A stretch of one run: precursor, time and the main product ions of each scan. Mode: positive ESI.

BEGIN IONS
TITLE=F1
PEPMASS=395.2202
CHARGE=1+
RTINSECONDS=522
115.964 24
116.972 37
116.984 24
131.001 12
143.000 11
145.016 23
157.016 10
158.995 45
170.995 13
173.010 59
174.989 58
177.005 30
181.052 20
185.011 23
187.027 22
189.005 58
203.020 22
209.083 12
313.167 31
331.177 100
349.188 51
367.199 9
END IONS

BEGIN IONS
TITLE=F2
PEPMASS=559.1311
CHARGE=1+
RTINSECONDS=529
80.948 6
206.148 5
248.141 6
279.985 6
388.457 6
503.290 7
559.131 100
END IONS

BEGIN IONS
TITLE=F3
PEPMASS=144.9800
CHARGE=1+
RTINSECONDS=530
62.929 19
103.955 12
121.966 100
144.982 12
END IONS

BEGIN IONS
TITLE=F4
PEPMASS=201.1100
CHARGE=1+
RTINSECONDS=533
76.933 12
78.930 11
114.956 18
117.959 57
118.960 32
119.957 100
132.967 7
135.970 24
136.971 17
137.968 51
155.974 15
158.986 11
159.157 6
159.989 5
160.087 6
160.983 13
161.095 4
174.103 5
177.956 6
END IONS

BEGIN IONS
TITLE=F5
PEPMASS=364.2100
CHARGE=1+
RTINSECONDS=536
57.070 17
80.948 6
184.889 4
252.089 6
265.097 100
266.100 4
364.213 18
END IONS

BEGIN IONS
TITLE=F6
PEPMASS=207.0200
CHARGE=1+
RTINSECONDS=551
115.964 100
133.974 33
156.991 10
165.991 7
184.001 12
END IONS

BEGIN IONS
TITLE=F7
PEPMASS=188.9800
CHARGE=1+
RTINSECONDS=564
107.060 31
108.056 8
118.949 27
119.957 18
120.965 34
121.973 5
122.965 6
123.964 25
136.960 23
137.967 5
145.981 13
147.053 16
147.092 15
148.087 100
149.023 13
149.071 17
149.082 14
149.094 5
161.082 5
161.107 5
172.087 96
173.083 13
END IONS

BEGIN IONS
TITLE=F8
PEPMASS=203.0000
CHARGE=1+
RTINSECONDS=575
111.968 100
112.966 13
117.959 21
119.957 68
121.075 18
122.072 13
123.079 17
129.979 26
134.071 17
137.967 22
152.995 20
160.087 31
161.070 20
161.082 29
162.102 81
175.097 30
180.955 14
186.102 26
END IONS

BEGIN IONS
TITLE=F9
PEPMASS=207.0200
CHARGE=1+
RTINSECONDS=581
115.964 100
133.974 34
156.991 11
165.991 7
184.001 13
END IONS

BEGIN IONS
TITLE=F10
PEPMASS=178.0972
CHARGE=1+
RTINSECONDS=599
57.935 4
98.961 7
116.972 100
139.988 42
148.962 13
171.977 5
END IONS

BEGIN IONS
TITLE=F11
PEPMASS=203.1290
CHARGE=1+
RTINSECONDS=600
55.082 4
111.968 7
121.076 12
122.072 8
146.060 5
161.082 10
162.102 20
163.098 21
186.102 10
187.098 24
203.131 100
END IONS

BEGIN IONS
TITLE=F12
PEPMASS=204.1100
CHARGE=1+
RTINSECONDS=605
55.010 6
105.045 9
113.964 100
122.071 32
131.974 51
144.079 9
146.072 9
154.990 13
162.102 37
163.086 15
163.098 78
164.081 11
164.118 10
176.118 9
186.102 15
187.098 37
204.112 82
END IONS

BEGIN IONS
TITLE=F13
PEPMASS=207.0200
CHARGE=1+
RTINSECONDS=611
115.964 100
133.974 34
156.990 11
165.113 4
165.991 7
184.001 14
END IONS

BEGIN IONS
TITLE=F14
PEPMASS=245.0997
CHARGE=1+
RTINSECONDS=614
180.955 9
186.103 9
186.966 7
203.128 10
245.100 100
END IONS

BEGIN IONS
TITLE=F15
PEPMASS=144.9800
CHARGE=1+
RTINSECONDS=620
62.929 18
103.955 12
121.966 100
144.982 13
END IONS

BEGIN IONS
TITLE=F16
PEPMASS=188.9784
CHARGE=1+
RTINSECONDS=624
102.954 5
106.905 39
107.061 25
118.949 25
119.957 15
120.965 29
121.076 4
123.964 29
136.960 21
137.967 6
143.980 5
145.981 8
147.054 6
147.092 17
147.931 20
148.087 67
149.071 18
165.942 5
165.963 9
171.091 5
172.087 100
173.082 9
END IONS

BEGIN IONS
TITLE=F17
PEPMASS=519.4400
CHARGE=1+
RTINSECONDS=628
57.070 8
64.978 7
149.061 5
159.918 6
177.055 62
519.439 100
END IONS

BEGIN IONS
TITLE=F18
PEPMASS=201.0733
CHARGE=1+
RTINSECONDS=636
64.978 7
90.977 100
91.980 8
117.959 28
158.155 6
159.157 5
160.087 8
182.119 6
197.017 4
201.074 43
END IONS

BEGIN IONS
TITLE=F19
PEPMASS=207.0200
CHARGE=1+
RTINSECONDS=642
115.964 100
116.972 4
133.975 36
156.991 11
165.114 5
165.991 8
184.001 14
END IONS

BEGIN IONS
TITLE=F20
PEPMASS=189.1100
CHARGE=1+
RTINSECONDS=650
106.905 9
107.061 9
108.056 2
118.949 10
119.957 2
120.965 8
121.973 3
123.965 2
132.055 2
136.960 3
147.052 2
147.092 6
147.931 6
148.087 22
149.071 9
149.082 5
162.103 3
165.962 2
165.986 2
172.087 33
173.082 12
189.114 100
END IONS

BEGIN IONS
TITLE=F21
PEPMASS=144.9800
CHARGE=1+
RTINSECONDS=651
62.929 17
103.955 12
121.966 100
144.982 12
END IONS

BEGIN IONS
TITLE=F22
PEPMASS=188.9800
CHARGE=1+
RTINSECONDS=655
106.904 41
107.060 30
117.952 4
118.949 25
119.957 10
120.965 24
122.965 6
123.964 24
136.960 23
145.981 6
146.096 4
147.092 6
147.931 19
148.087 67
149.070 17
149.082 7
162.103 4
172.087 100
173.082 8
END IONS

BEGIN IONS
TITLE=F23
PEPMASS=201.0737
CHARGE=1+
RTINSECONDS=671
64.978 13
74.097 6
90.977 100
91.980 6
97.939 5
103.970 5
109.068 5
115.965 6
117.959 22
119.061 6
129.024 6
135.970 8
159.157 6
160.088 6
174.103 7
201.074 31
END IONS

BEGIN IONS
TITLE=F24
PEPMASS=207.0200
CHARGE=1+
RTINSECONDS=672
115.964 100
133.975 35
156.991 11
165.113 5
165.991 7
184.001 14
END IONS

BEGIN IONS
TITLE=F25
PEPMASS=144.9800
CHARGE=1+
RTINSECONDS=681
62.929 18
103.955 11
121.966 100
144.982 13
END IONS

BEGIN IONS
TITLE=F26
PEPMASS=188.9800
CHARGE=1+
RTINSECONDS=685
69.898 4
106.904 33
107.060 34
113.121 4
118.949 22
119.957 11
120.965 24
123.964 27
136.960 9
137.967 7
147.091 11
147.931 17
148.087 64
149.070 7
161.107 5
165.942 6
165.963 6
172.087 100
END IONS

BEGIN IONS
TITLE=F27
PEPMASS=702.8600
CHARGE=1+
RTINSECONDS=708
90.977 53
158.964 59
226.951 100
362.927 12
END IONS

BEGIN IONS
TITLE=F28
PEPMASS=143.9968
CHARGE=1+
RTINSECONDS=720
56.965 12
70.013 25
79.018 100
84.960 8
88.023 32
121.966 13
122.019 13
END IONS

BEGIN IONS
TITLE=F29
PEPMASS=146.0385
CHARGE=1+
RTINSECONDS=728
55.935 7
64.928 17
64.955 5
88.968 8
97.007 12
105.954 11
122.019 12
123.023 7
123.964 100
124.015 40
128.951 32
142.026 5
END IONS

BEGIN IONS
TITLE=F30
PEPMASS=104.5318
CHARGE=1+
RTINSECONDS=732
56.965 4
58.066 83
60.958 100
62.929 12
72.009 4
78.997 4
81.014 48
90.020 32
97.008 35
END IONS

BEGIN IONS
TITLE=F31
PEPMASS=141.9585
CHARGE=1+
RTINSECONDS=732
56.965 8
60.958 5
70.013 19
70.958 4
72.937 8
79.018 100
88.023 52
97.008 19
102.013 7
113.964 8
118.967 18
120.023 100
END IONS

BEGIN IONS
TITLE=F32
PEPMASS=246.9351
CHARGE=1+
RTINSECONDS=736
50.960 6
84.960 12
124.087 10
164.945 8
182.955 78
183.924 31
185.939 11
200.966 55
223.919 100
224.927 42
224.959 14
237.908 15
END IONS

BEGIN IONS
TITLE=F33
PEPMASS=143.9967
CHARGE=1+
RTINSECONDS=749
79.018 24
84.960 100
88.023 13
97.007 15
102.970 19
120.023 47
120.981 8
121.966 7
122.019 62
END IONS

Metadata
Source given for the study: food fermentation metagenome
Instrument: Q Exactive
Preparation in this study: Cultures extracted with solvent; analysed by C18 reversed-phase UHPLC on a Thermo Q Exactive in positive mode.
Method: C18 RP-UHPLC positive, Q Exactive
Project: cheese cultures - Jan 2018
Tags: cheese, bacteria, fungi, untargeted
